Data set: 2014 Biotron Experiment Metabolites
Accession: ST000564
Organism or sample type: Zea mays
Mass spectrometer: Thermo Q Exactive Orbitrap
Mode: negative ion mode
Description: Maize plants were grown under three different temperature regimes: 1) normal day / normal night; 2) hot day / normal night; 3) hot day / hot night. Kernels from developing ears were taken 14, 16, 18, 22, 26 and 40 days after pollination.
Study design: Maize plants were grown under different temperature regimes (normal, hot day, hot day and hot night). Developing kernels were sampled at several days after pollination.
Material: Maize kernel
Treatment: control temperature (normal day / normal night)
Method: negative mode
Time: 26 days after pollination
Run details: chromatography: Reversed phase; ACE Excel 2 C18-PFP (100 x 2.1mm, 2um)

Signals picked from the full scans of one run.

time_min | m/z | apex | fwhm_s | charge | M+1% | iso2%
0.95 | 753.2177 | 6.3e4 | 4 | - | - | -
0.95 | 732.7102 | 5.9e4 | 7 | 2 | 45 | -
0.95 | 493.1666 | 5.9e4 | 2 | - | - | -
0.95 | 121.0295 | 5.3e4 | 4 | - | - | -
0.95 | 538.1519 | 5.0e4 | 3 | - | - | -
0.95 | 281.0364 | 4.9e4 | 3 | - | - | -
0.95 | 387.2752 | 3.9e4 | 8 | - | - | -
0.96 | 171.0062 | 1.8e5 | 7 | - | - | -
0.96 | 405.0790 | 1.2e5 | 13 | - | - | -
0.96 | 515.2212 | 1.1e5 | 5 | - | - | -
0.96 | 838.2435 | 9.7e4 | 6 | - | - | -
0.96 | 651.1650 | 8.2e4 | 2 | - | - | -
0.96 | 608.1210 | 7.1e4 | 4 | - | - | -
0.96 | 93.0075 | 6.9e4 | 3 | - | - | -
0.96 | 318.1303 | 6.7e4 | 4 | - | - | -
0.96 | 305.0121 | 6.4e4 | 1 | - | - | -
0.96 | 572.1133 | 5.0e4 | 3 | - | - | -
0.96 | 617.1347 | 4.4e4 | 2 | - | - | -
0.96 | 110.0357 | 3.6e4 | 13 | - | - | -
0.96 | 219.0505 | 3.5e4 | 3 | - | - | -
0.96 | 852.2595 | 1.6e5 | 7 | - | - | -
0.96 | 578.1306 | 9.1e4 | 2 | - | - | -
0.96 | 458.1513 | 6.4e4 | 4 | - | - | -
0.96 | 204.0041 | 5.8e4 | 4 | - | - | -
0.97 | 88.9875 | 2.8e5 | 4 | - | - | -
0.97 | 78.9584 | 1.2e5 | 5 | - | - | -
0.97 | 803.1819 | 1.1e5 | 3 | - | - | -
0.97 | 142.9749 | 1.0e5 | 6 | - | - | -
0.97 | 152.9783 | 9.9e4 | 3 | - | - | -
0.97 | 327.0100 | 6.0e4 | 4 | - | - | -
0.97 | 289.0332 | 5.9e4 | 5 | - | - | -
0.97 | 624.6370 | 5.1e4 | 4 | - | - | -
0.97 | 189.8889 | 5.1e4 | 2 | - | - | -
0.97 | 830.2981 | 4.8e4 | 3 | - | - | -
0.97 | 323.0789 | 2.0e5 | 4 | - | - | -
0.97 | 321.0633 | 1.2e5 | 4 | - | - | -
0.97 | 442.0937 | 7.0e4 | 3 | - | - | -
0.97 | 943.2530 | 6.9e4 | 3 | - | - | -
0.97 | 102.9565 | 6.5e4 | 4 | - | - | -
0.97 | 159.0104 | 5.9e4 | 4 | - | - | -
0.97 | 199.0335 | 5.4e4 | 6 | - | - | -
0.97 | 356.9994 | 4.9e4 | 4 | - | - | -
0.98 | 619.1041 | 9.8e4 | 7 | - | - | -
0.98 | 853.2621 | 6.1e4 | 3 | - | - | -
0.98 | 497.0443 | 5.8e4 | 5 | - | - | -
0.98 | 457.1674 | 5.3e4 | 4 | - | - | -
0.98 | 133.0537 | 3.1e5 | 7 | - | - | -
0.98 | 901.1593 | 5.8e4 | 5 | - | - | -
0.99 | 71.0131 | 3.9e5 | 2 | - | - | -
0.99 | 559.0449 | 1.4e5 | 7 | - | - | -
0.99 | 480.1102 | 6.0e4 | 5 | - | - | -
0.99 | 393.0439 | 5.6e4 | 5 | - | - | -
1.00 | 335.0595 | 6.5e4 | 3 | - | - | -
1.00 | 304.9915 | 2.5e5 | 3 | - | - | -
1.00 | 513.0856 | 1.9e5 | 4 | - | - | -
1.00 | 288.0338 | 1.8e5 | 4 | - | - | -
1.00 | 855.1973 | 1.2e5 | 5 | 1 | 26 | -
1.00 | 301.0649 | 8.5e4 | 4 | - | - | -
1.00 | 116.0715 | 7.7e4 | 4 | - | - | -
1.00 | 581.0727 | 7.4e4 | 2 | - | - | -
1.00 | 641.0859 | 5.3e4 | 4 | - | - | -
1.01 | 529.1524 | 2.9e5 | 8 | 1 | 25 | -
1.01 | 498.1150 | 1.9e5 | 13 | 1 | 16 | -
1.01 | 72.9924 | 1.4e5 | 3 | - | - | -
1.01 | 535.0366 | 1.4e5 | 15 | - | - | -
1.01 | 230.9908 | 1.4e5 | 11 | - | - | -
1.01 | 516.1563 | 1.2e5 | 11 | 1 | 52 | -
1.01 | 141.0306 | 6.5e4 | 4 | - | - | -
1.01 | 180.0159 | 5.8e4 | 6 | - | - | -
1.01 | 92.0249 | 5.8e4 | 3 | - | - | -
1.01 | 595.0889 | 2.1e5 | 12 | - | - | -
1.01 | 274.0251 | 1.9e5 | 6 | - | - | -
1.01 | 302.0490 | 1.8e5 | 9 | - | - | -
1.01 | 117.0078 | 8.1e4 | 3 | - | - | -
1.01 | 647.0990 | 6.5e4 | 2 | - | - | -
1.02 | 181.0125 | 2.1e5 | 12 | - | - | -
1.02 | 116.0069 | 3.3e5 | 13 | - | - | -
1.02 | 776.6979 | 6.1e4 | 4 | - | - | -
1.02 | 745.1115 | 4.4e4 | 6 | - | - | -
1.03 | 110.9850 | 1.1e5 | 6 | - | - | -
1.03 | 731.2356 | 8.1e4 | 4 | - | - | -
1.03 | 795.1921 | 6.6e4 | 3 | 2 | 60 | -
1.03 | 871.1672 | 5.4e4 | 2 | - | - | -
1.04 | 132.9809 | 1.6e5 | 4 | - | - | -
1.04 | 72.9924 | 1.6e5 | 2 | - | - | -
1.04 | 403.9972 | 1.0e5 | 7 | - | - | -
1.04 | 385.0986 | 1.0e5 | 6 | - | - | -
1.04 | 386.9495 | 4.0e4 | 3 | - | - | -
1.05 | 96.9597 | 4.2e5 | 4 | - | - | -
1.05 | 112.0039 | 9.5e4 | 4 | - | - | -
1.05 | 189.0039 | 7.3e4 | 8 | - | - | -
1.05 | 92.0249 | 5.6e4 | 1 | - | - | -
1.05 | 606.0744 | 4.9e4 | 6 | - | - | -
1.05 | 96.0087 | 4.7e4 | 4 | - | - | -
1.05 | 519.0479 | 1.6e5 | 13 | - | - | -
1.05 | 637.1832 | 1.2e5 | 9 | - | - | -
1.05 | 182.0456 | 6.4e4 | 3 | - | - | -
1.05 | 130.0509 | 4.4e4 | 4 | - | - | -
1.06 | 529.0494 | 1.2e5 | 10 | - | - | -
1.06 | 861.2095 | 8.1e4 | 10 | - | - | -
